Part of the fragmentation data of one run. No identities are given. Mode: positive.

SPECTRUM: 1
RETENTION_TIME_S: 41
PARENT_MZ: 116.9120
peak_mz	Abundance
60.9885	35
78.9938	11
102.0175	100

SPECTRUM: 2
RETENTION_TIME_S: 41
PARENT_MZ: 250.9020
peak_mz	Abundance
93.0695	12
133.9222	12
142.9079	9
148.9098	14
160.9590	32
161.9082	100
165.0826	16
166.9474	12
172.9311	16
176.9685	12
177.0337	16
180.9315	14
187.0323	15
188.9134	12
189.9077	23
194.9542	10
195.0210	18
204.9505	62
205.0159	10
207.0427	9
209.0150	14
216.9233	15
218.9167	10
222.9580	13
232.9896	10
233.8978	20
233.9975	13
235.0203	11

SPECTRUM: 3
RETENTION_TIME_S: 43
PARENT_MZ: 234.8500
peak_mz	Abundance
90.8622	12
105.8966	8
122.9212	11
138.9638	32
149.0154	21
150.9621	36
150.9896	9
152.9021	13
155.0245	18
161.9176	38
164.1742	13
166.9587	24
176.0267	9
176.9553	23
179.8485	9
185.8089	15
189.0250	9
191.0241	10
191.1406	9
192.9719	12
193.9321	10
194.1013	18
194.9540	100
195.9554	16
196.1187	10
197.0411	13
204.9529	29
215.8171	10

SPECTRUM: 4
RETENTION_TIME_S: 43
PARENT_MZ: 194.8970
peak_mz	Abundance
70.0651	3
72.9411	11
72.9862	14
80.9489	5
82.9310	5
86.9996	3
106.9905	40
106.9964	18
110.9909	3
112.9760	4
113.9659	10
116.9770	100
117.0382	16
126.9832	2
129.0152	3
138.0610	2
139.0306	5
146.9613	3
149.0153	3
152.1425	4
152.9978	4
154.9827	4
157.0056	4
157.0460	2
158.0013	58
163.0377	7
166.1254	3
167.0832	3

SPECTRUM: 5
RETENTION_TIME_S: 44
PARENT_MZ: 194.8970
peak_mz	Abundance
72.9351	3
72.9889	14
94.9607	4
105.1377	4
106.9935	39
108.9795	4
111.9772	3
113.9640	9
114.0077	11
116.9766	100
125.0022	4
126.0591	3
126.0822	4
126.9799	3
131.0061	9
132.9673	4
137.0815	3
138.0677	4
139.0758	4
150.9788	3
154.0698	4
155.0278	4
156.9756	3
157.9994	25
158.0100	15
166.0670	4
178.0707	3
178.0970	8

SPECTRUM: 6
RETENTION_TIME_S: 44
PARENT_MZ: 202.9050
peak_mz	Abundance
103.0098	24
104.9958	43
106.9956	58
114.9795	23
117.0369	30
117.0909	46
121.9785	23
122.9753	84
132.9868	21
138.9058	91
140.9250	79
140.9604	100
142.9889	21
145.0285	18
146.9693	62
154.9106	26
156.9237	27
163.0024	50
163.0318	31
164.1709	40
164.9831	28
168.9475	57
170.9360	81
173.0427	18
176.9828	21
187.0154	56
188.9455	21
189.1237	24

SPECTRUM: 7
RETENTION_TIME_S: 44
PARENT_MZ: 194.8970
peak_mz	Abundance
72.9398	6
72.9862	6
84.9582	4
88.9792	8
98.9584	4
106.9917	36
107.0315	3
107.0791	8
107.1267	3
108.0816	3
113.9666	4
116.9762	100
117.0740	4
123.9589	5
129.0079	4
132.9660	7
132.9839	4
136.0268	3
138.9609	7
146.0295	10
152.0229	3
154.9864	10
155.0287	5
155.0395	4
158.0030	56
173.0388	4
181.1275	9
181.1412	4

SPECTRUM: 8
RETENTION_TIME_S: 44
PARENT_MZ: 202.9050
peak_mz	Abundance
72.9901	33
106.9959	20
111.0351	24
114.9471	47
116.9747	100
124.8985	21
132.9930	33
135.0061	42
138.9143	37
140.9244	54
140.9565	52
141.9572	21
145.0027	23
158.0095	22
160.9844	49
163.0001	21
164.8975	22
164.9897	20
167.0387	20
168.9249	99
168.9494	38
170.9388	34
172.9562	56
182.9896	30
183.9852	24
185.0324	44
188.9434	26
189.0868	27

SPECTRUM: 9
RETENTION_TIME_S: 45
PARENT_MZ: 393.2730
peak_mz	Abundance
60.9241	41
92.1225	57
95.0010	37
157.1056	33
158.8572	51
162.1469	34
181.1026	39
184.2318	48
186.8067	44
188.9134	34
193.9670	46
201.7945	42
232.2245	33
234.8185	34
257.8894	33
272.8219	33
292.8681	48
310.1439	39
311.1558	43
321.9318	34
332.9980	36
338.9301	75
342.9412	37
344.9849	100
349.0645	93
350.8820	39
352.8887	46
355.7920	47

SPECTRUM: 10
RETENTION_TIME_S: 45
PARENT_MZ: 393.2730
peak_mz	Abundance
167.0186	31
214.8686	24
224.0499	22
224.0729	39
244.8943	22
255.9608	23
258.9008	37
260.8915	22
260.9869	83
271.9138	24
272.9164	30
276.8777	63
286.3421	22
287.0028	35
294.8924	29
296.8898	32
297.0916	27
306.0572	33
311.1698	22
328.0515	41
334.8355	45
338.3733	72
338.9392	26
349.0104	26
349.0598	61
350.8817	100
351.0808	26
377.9102	24

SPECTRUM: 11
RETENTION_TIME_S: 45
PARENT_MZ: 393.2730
peak_mz	Abundance
123.1138	39
174.9794	34
236.9590	46
237.8826	39
241.9147	57
248.9710	59
276.8960	100
287.9070	33
294.8931	39
299.0560	61
305.8130	53
306.7949	34
311.1512	51
311.1707	48
313.1771	58
316.8339	37
317.9312	43
331.8306	37
334.8338	89
335.8694	41
338.9257	42
351.0929	59
351.8438	43
352.1207	37
354.2200	45
357.2356	41
374.8735	37
377.9865	45

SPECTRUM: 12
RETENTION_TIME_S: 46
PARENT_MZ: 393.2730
peak_mz	Abundance
113.1340	46
159.1140	26
223.9187	43
234.9335	40
235.9757	32
247.0022	26
248.9453	36
250.9135	25
259.9878	34
267.8799	25
271.8397	34
274.9465	31
291.1520	38
292.9214	27
308.8781	28
311.1619	59
312.8950	25
313.1559	50
313.1952	24
314.3308	27
317.0601	92
334.8306	31
338.9284	100
349.1979	34
351.0505	49
351.1401	64
358.1221	25
367.2154	25

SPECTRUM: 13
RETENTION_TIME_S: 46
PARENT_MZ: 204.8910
peak_mz	Abundance
84.9624	20
88.9831	13
106.9930	12
116.9792	36
120.9559	14
126.9484	10
130.0664	12
130.9935	11
135.0043	32
140.9539	29
141.9799	12
143.0354	21
146.9608	25
148.9501	41
148.9713	10
158.0001	30
163.0657	13
164.1066	12
164.9789	14
166.9565	100
168.9506	54
174.0763	13
176.2192	13
177.1371	11
184.9676	21
187.0175	28
188.9120	10
189.0292	21

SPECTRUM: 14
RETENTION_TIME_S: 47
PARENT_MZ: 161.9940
peak_mz	Abundance
79.0549	4
106.0662	10
107.0465	5
111.1393	5
116.0468	19
116.0565	4
117.0545	4
124.0417	6
130.9276	4
134.0533	5
134.0619	7
144.0457	100
145.0374	4
148.0765	4
149.0453	5
149.8589	7

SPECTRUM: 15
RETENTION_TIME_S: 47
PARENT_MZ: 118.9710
peak_mz	Abundance
65.0127	16
65.0348	27
80.0498	45
92.0238	100

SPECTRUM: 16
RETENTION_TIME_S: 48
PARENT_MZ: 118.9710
peak_mz	Abundance
58.0613	40
60.9842	30
78.0388	100
79.0419	95
92.0234	43
93.0296	51
96.0430	32
102.0128	62
106.0346	51

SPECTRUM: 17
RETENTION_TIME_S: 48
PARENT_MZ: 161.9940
peak_mz	Abundance
89.0380	5
106.0646	5
107.0512	2
116.0493	19
133.0491	2
134.0608	16
135.0618	2
136.0644	3
144.0448	100
145.0461	12

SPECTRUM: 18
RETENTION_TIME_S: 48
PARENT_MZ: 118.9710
peak_mz	Abundance
65.0389	38
91.0579	100
102.0108	96

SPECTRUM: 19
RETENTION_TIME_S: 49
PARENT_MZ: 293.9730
peak_mz	Abundance
98.9608	7
100.9182	9
136.0670	7
161.9193	11
165.0888	6
169.0742	6
173.0992	6
189.9113	9
190.0098	6
192.0572	7
198.0106	6
207.2302	11
209.0293	10
232.0173	27
233.9073	6
233.9960	100
247.2019	6
250.0304	17
252.0080	55
253.9799	9
256.2625	16
257.8476	7
258.0352	12
267.2700	8
276.9447	10
278.0212	20
279.2379	10
289.7098	6

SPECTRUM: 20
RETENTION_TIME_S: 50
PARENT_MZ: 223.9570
peak_mz	Abundance
72.9350	11
97.9696	100
113.9645	6
124.8947	5
124.9235	7
124.9378	7
138.9703	6
140.9559	8
141.9572	41
142.9080	11
142.9668	5
145.9259	5
154.9086	6
156.0246	6
160.9635	11
161.9137	5
164.0389	6
165.0145	8
178.0493	4
178.8946	6
182.9817	6
183.0243	9
183.0647	19
183.9318	13
185.0021	5
206.0089	6
207.0351	10
209.0194	6

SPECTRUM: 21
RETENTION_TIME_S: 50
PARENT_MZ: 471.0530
peak_mz	Abundance
204.0240	35
206.0087	12
222.0330	55
224.0140	69
246.0365	24
248.0158	25
264.0461	15
266.0214	38
296.9250	10
308.0355	8
339.0001	9
347.0636	51
348.0651	9
349.0417	10
360.8293	9
365.0736	64
366.4359	10
367.0468	20
367.0704	8
391.0383	12
391.0603	11
392.9362	9
400.8036	12
409.0603	100
410.0680	41
417.9936	12
436.0091	9
453.3223	9

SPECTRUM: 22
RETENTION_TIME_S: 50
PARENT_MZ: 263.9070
peak_mz	Abundance
134.9037	6
136.0655	7
160.9579	9
161.9234	3
180.9607	8
182.9022	3
190.0276	6
204.0241	38
204.9501	36
205.0874	4
205.1665	4
205.9095	3
206.0075	33
222.0338	20
222.2706	3
222.9483	5
222.9770	3
223.8967	3
224.0145	100
224.9193	3
225.0140	7
225.1826	3
227.0043	7
231.9971	5
232.0224	18
240.0486	4
250.0155	3
250.0336	11

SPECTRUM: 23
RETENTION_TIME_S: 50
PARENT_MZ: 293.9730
peak_mz	Abundance
117.9192	7
133.0525	6
157.9282	8
161.9199	12
188.0338	9
190.0114	13
208.0091	7
208.0197	15
224.8924	6
232.0166	57
233.0153	8
233.9015	15
233.9984	85
234.9966	10
248.0225	7
249.0319	6
250.0301	21
252.0098	100
253.0096	14
255.9797	16
256.2661	19
258.0369	10
276.0072	8
276.0452	7
278.0169	8
278.0289	18
279.0883	9
279.9965	18

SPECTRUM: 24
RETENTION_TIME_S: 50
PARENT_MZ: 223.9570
peak_mz	Abundance
56.9412	4
78.9989	4
87.9453	4
97.9697	100
98.0742	5
98.1299	7
98.9700	10
100.9350	5
120.0493	4
138.9995	7
141.9369	8
141.9573	54
142.9071	16
142.9921	12
162.0604	5
164.0426	4
165.9207	4
183.0189	4
183.0580	14
183.9294	17
184.9983	14
199.1495	4
201.0479	6
204.9471	16
206.0022	5
207.0289	9
207.1074	5
207.1411	4

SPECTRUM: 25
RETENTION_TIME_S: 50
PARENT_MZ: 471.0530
peak_mz	Abundance
169.0074	10
204.0213	100
205.0327	12
205.9967	11
222.0367	55
224.0126	80
224.0400	10
246.0275	12
246.0384	16
247.0325	9
248.0182	17
264.0464	19
266.0258	49
308.0329	18
347.0583	44
348.0770	12
349.0340	12
349.0534	9
365.0692	64
366.0758	12
367.0490	28
381.0576	20
388.2181	9
391.0506	22
392.0500	11
409.0491	55
409.0659	81
410.0639	45

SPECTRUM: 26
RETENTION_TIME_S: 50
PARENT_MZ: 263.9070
peak_mz	Abundance
120.0904	3
136.0635	4
152.0305	4
160.9613	16
162.0524	3
178.0070	10
178.9750	3
180.0349	5
180.9629	4
181.0317	4
196.0190	3
200.0028	5
204.0237	71
204.1965	3
204.9489	33
205.0276	5
206.0029	46
212.9200	3
220.9926	3
222.0326	33
223.0285	11
224.0146	100
225.0162	8
226.0236	6
227.0339	4
232.0157	19
245.0578	3
250.0319	16

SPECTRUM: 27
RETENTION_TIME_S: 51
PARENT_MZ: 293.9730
peak_mz	Abundance
161.0037	6
161.9193	14
188.0295	11
190.0107	22
201.0462	12
205.9529	7
206.9546	9
224.0106	7
232.0195	24
233.0184	7
233.9035	10
233.9968	100
234.9547	7
234.9909	10
235.0025	28
236.0109	8
250.0212	13
250.0347	18
252.0057	83
253.0160	22
254.0123	12
254.0965	6
256.2615	11
258.0371	16
278.0172	19
278.0349	7
278.1863	8
280.0038	20

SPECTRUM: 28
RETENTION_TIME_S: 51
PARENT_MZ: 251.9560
peak_mz	Abundance
107.1027	16
130.9901	6
133.0058	6
140.9495	8
149.9850	7
166.9887	11
168.9132	8
168.9432	24
169.0120	15
172.9845	6
174.0626	6
186.9284	9
189.1855	11
190.0084	19
195.1033	9
195.9572	10
196.9931	7
204.9534	13
208.0161	9
210.9898	11
211.0538	9
212.9978	100
214.0266	7
215.0287	7
216.1000	10
223.9605	15
234.0009	61
234.9953	7

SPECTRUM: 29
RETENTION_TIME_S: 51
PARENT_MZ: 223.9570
peak_mz	Abundance
97.9467	11
97.9679	100
99.9607	16
99.9700	8
100.9308	22
124.8995	7
137.9634	16
139.9834	8
141.9600	67
142.8984	8
142.9086	24
150.9633	7
159.1124	7
160.9554	22
163.0667	6
164.0241	8
164.0478	6
165.0436	16
165.9177	7
177.0449	15
183.0259	13
183.9336	22
184.0167	10
184.9848	6
185.0011	19
186.0354	12
206.0046	25
208.0202	9

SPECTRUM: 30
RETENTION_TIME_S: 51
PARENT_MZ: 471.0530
peak_mz	Abundance
204.0222	73
205.9997	14
222.0342	36
224.0110	80
225.0141	10
240.0477	13
246.0172	7
246.0356	27
248.0104	11
264.0396	18
266.0240	45
279.9107	14
308.0345	7
322.9776	9
325.9610	9
347.0602	52
348.0616	8
365.0721	63
366.0685	12
367.0503	24
383.0832	10
384.0838	12
391.0508	14
409.0625	100
410.0729	15
417.9897	8
427.0730	7
471.0483	9

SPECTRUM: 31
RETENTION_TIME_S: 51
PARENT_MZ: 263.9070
peak_mz	Abundance
136.0624	7
150.0083	2
151.9284	4
152.0321	4
160.9613	12
162.0572	12
175.0583	2
190.0324	3
198.9279	4
200.0028	7
204.0234	48
204.9514	29
205.1199	4
206.0028	33
207.0024	3
208.1200	3
222.0337	33
222.9552	7
222.9684	4
223.0042	3
224.0143	100
225.0157	10
226.0094	2
227.0021	3
227.0618	3
232.0137	14
248.0095	5
250.0290	16

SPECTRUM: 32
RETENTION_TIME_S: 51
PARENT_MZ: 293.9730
peak_mz	Abundance
161.0532	5
161.9205	10
188.0299	6
189.9168	7
190.0001	5
190.0109	5
192.0208	5
204.9516	10
205.9636	5
206.0059	6
206.0365	6
213.0673	8
232.0175	20
233.9040	19
233.9986	98
243.0098	5
248.0155	17
250.0269	7
250.0399	7
251.0242	12
251.9161	6
252.0086	100
255.0591	6
256.2710	10
258.0309	12
276.0488	13
278.0219	23
280.0086	10

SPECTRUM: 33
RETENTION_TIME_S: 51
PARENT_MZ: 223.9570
peak_mz	Abundance
56.9417	5
97.9704	100
98.0395	5
99.9652	5
113.9622	10
124.8942	8
135.0708	8
138.9765	10
140.9517	9
141.9578	35
142.9073	19
142.9910	6
154.9754	7
157.0134	5
162.0265	6
163.9802	8
164.0354	9
165.9233	12
168.9497	8
178.9357	10
183.0230	6
183.0412	5
183.9283	6
184.0100	5
184.9940	11
187.0194	5
206.0103	7
207.0261	5

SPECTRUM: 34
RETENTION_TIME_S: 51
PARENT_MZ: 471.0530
peak_mz	Abundance
204.0242	39
222.0348	49
223.0412	8
224.0145	75
225.0187	11
240.0418	7
246.0355	19
248.0121	16
264.0465	20
266.0263	34
267.0279	12
290.0186	15
346.0079	7
347.0596	17
349.0470	15
356.9606	7
365.0664	67
365.0823	15
366.0659	7
366.0846	10
367.0428	16
391.0498	19
392.0517	7
399.4465	7
409.0579	100
410.0583	23
411.0541	10
427.0684	7

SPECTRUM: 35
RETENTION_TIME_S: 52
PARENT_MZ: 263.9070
peak_mz	Abundance
96.9801	3
120.0225	3
152.0354	3
160.9588	7
178.0062	6
178.9651	3
178.9768	3
181.0276	2
188.0254	3
196.0168	6
199.9085	2
204.0211	51
204.9507	33
205.0313	2
205.9049	4
206.0032	33
207.0072	7
222.0342	29
222.9606	5
223.8940	3
224.0144	100
224.0408	2
225.0198	4
225.0702	5
226.0372	4
227.0724	3
232.0179	12
250.0228	12

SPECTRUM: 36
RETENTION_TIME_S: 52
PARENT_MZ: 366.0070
peak_mz	Abundance
52.0268	63
54.9887	48
109.0625	100
112.9843	63
133.9509	47
146.8199	96
157.0052	54
182.0110	65
189.9451	78
192.7778	46
198.1157	65
200.0650	73
201.8159	49
204.0298	46
215.0878	50
219.9670	46
220.8954	49
223.0558	64
232.0189	54
235.9566	50
237.0030	53
237.9624	68
276.9736	66
298.1355	46
303.1860	78
310.8700	61
327.0585	67
355.7074	45

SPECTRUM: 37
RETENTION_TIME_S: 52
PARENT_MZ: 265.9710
peak_mz	Abundance
133.9270	3
134.9818	3
152.0304	3
154.9226	3
156.8908	3
160.9650	3
178.0134	5
180.0238	8
180.9603	3
190.0077	3
191.0118	4
204.0229	3
204.9534	3
205.0344	3
205.9077	5
206.0030	38
222.0348	4
224.0134	100
224.1148	9
225.0123	11
225.0734	3
229.8620	3
232.0192	28
233.0144	5
233.9979	17
250.0276	37
252.0069	11
252.0190	3

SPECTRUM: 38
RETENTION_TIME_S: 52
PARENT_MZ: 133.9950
peak_mz	Abundance
55.9385	6
79.0448	7
80.0607	6
91.0028	14
94.0436	6
96.9605	100
102.0125	13
105.0681	8
106.0648	57
107.0503	46
116.0264	10
116.0519	26
117.0317	10
117.0518	6
128.9507	15

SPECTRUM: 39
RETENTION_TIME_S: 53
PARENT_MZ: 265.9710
peak_mz	Abundance
136.0620	7
154.0437	3
161.9159	3
164.0271	4
178.0103	4
186.9770	5
188.0314	6
190.0095	6
197.9480	3
198.0296	3
205.9069	8
206.0045	24
207.0475	3
218.9567	3
223.9159	4
224.0131	100
225.0157	5
225.0296	5
225.0744	3
227.0624	5
229.0686	4
229.9115	3
232.0170	48
233.9999	12
250.0143	10
250.0293	34
251.0136	5
252.0070	3

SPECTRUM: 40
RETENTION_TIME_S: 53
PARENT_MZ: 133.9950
peak_mz	Abundance
55.9313	7
70.9615	7
89.0346	9
94.9620	11
94.9697	16
96.9333	9
96.9624	100
98.0024	12
102.0147	18
103.0121	6
104.0474	7
106.0397	12
106.0673	26
107.0501	18
116.0463	19
116.0628	15
119.0387	9
126.9560	10
128.9502	10
132.0436	8

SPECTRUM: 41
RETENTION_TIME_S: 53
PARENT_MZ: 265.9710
peak_mz	Abundance
99.0769	18
129.0206	6
136.0610	5
178.9689	5
180.0239	8
180.9617	8
182.9053	7
185.9275	15
187.0084	6
204.9540	7
205.9056	16
206.0053	42
206.0357	5
224.0150	100
224.8792	6
225.0188	7
225.0541	9
226.0312	10
227.0477	8
229.0653	5
232.0166	38
233.9064	6
233.9987	28
246.9728	6
247.0500	7
247.1871	6
250.0290	36
252.0105	10

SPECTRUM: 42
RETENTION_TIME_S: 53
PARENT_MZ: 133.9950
peak_mz	Abundance
55.9335	12
60.9864	17
61.0128	52
74.0090	39
86.0172	26
94.9667	31
96.9637	100
100.9588	23
102.0115	28
106.0610	81
106.0707	16
107.0482	68
109.1025	27
114.9522	14
116.0448	28
116.1019	27

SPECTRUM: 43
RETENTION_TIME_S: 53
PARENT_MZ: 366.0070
peak_mz	Abundance
216.9623	13
219.9604	11
220.9661	23
224.1366	12
234.0405	14
235.9609	27
246.8954	11
250.0285	13
250.8777	21
266.0251	26
266.8625	22
266.9467	25
272.9316	14
279.9110	14
292.9307	12
303.1168	16
309.1672	12
319.9884	14
320.0353	12
326.9620	21
326.9816	18
327.0772	100
328.0894	12
328.8620	15
333.1381	12
333.2288	15
336.8875	18
347.1625	12

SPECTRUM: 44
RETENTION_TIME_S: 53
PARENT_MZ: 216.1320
peak_mz	Abundance
76.0747	50
92.9006	22
115.0343	7
115.9943	7
116.1093	100
118.1127	11
123.1087	8
124.8997	7
128.9831	9
129.0240	7
129.9626	7
131.0286	9
133.9269	27
141.0116	17
142.9053	8
155.0668	7
155.1322	7
156.9774	17
158.9004	10
160.1240	10
169.1031	10
174.9331	11
175.0113	10
181.9822	8
197.0774	7
200.0521	10
201.0500	14
216.1325	13

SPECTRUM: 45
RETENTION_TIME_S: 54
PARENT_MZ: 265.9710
peak_mz	Abundance
136.0586	27
149.0617	12
160.9560	15
161.9177	27
167.9130	37
178.9764	18
183.0558	14
188.0318	26
196.0009	12
196.0210	12
204.9507	19
205.9064	45
205.9924	12
206.0026	23
207.0388	12
208.9349	12
211.0580	12
220.9851	32
222.9626	20
224.0145	100
225.0338	15
225.0710	18
226.0208	14
228.2275	15
232.0140	50
234.0020	24
241.8956	13
250.0319	33

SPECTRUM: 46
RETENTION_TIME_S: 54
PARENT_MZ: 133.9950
peak_mz	Abundance
61.0104	10
74.0109	28
81.0741	14
94.9674	8
96.9629	100
97.0817	17
106.0695	8
122.0596	14
128.9564	12

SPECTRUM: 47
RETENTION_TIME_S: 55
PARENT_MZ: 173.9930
peak_mz	Abundance
61.0804	4
72.9426	10
72.9842	6
78.9968	8
104.9919	5
106.9888	44
106.9977	14
110.1001	5
115.8770	5
116.9766	100
132.9883	12
146.0559	6
155.8927	4
158.0027	36
165.0975	7

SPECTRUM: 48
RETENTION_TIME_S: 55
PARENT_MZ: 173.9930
peak_mz	Abundance
60.9904	2
72.9860	6
78.9973	11
79.0317	11
90.9094	3
91.0557	2
103.0542	4
104.9963	9
106.9941	34
116.9765	100
117.0583	6
117.0756	4
118.0025	3
121.0323	2
121.0403	2
122.0053	2
123.0044	2
129.0567	2
130.0116	4
130.0640	4
131.0747	3
132.9876	4
143.0283	2
146.0551	10
146.0668	2
146.0999	6
156.0512	3
158.0018	34

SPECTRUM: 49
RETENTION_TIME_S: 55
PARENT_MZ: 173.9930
peak_mz	Abundance
63.0035	5
72.9848	17
79.0023	6
81.0461	5
88.9788	6
90.9039	5
104.9961	5
106.9917	44
114.9987	5
115.0300	17
116.9759	100
118.9866	6
124.8989	6
130.0608	6
132.0123	4
132.9618	11
133.9267	5
146.0590	25
147.0865	5
149.0955	4
154.9090	11
156.9229	6
156.9680	7
157.0233	7
158.0034	63
158.0155	11
158.0618	4
159.0299	5

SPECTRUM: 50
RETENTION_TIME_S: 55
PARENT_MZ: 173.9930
peak_mz	Abundance
72.9897	11
77.0368	3
78.0531	9
88.9785	12
103.9954	3
104.9464	18
104.9930	15
105.0569	6
106.0286	4
106.9800	13
106.9908	37
111.0454	3
116.9783	100
128.0304	3
130.0654	20
131.9320	10
132.0842	3
132.9808	4
133.9810	4
143.0916	8
146.0169	3
146.0576	26
147.0781	4
149.0458	4
150.0525	6
156.1387	4
158.0039	25
158.0608	3

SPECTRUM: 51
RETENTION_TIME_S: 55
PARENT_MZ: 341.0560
peak_mz	Abundance
61.9030	40
67.0219	46
76.0646	41
81.0335	42
85.9535	32
86.0452	45
98.9304	41
108.0010	34
112.8433	50
121.0054	34
125.8403	32
167.0812	68
167.9371	95
173.0761	36
177.0011	68
180.8757	72
207.0547	43
208.0019	65
216.8934	33
216.9996	100
234.8873	44
241.8786	34
254.8913	33
256.9329	60
261.8621	42
280.9868	81
322.9948	33
323.1483	44

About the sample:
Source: Lecanicillium psalliotae
MS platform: Xevo TQ MS
Medium: brown rice
Strain: H35
Project: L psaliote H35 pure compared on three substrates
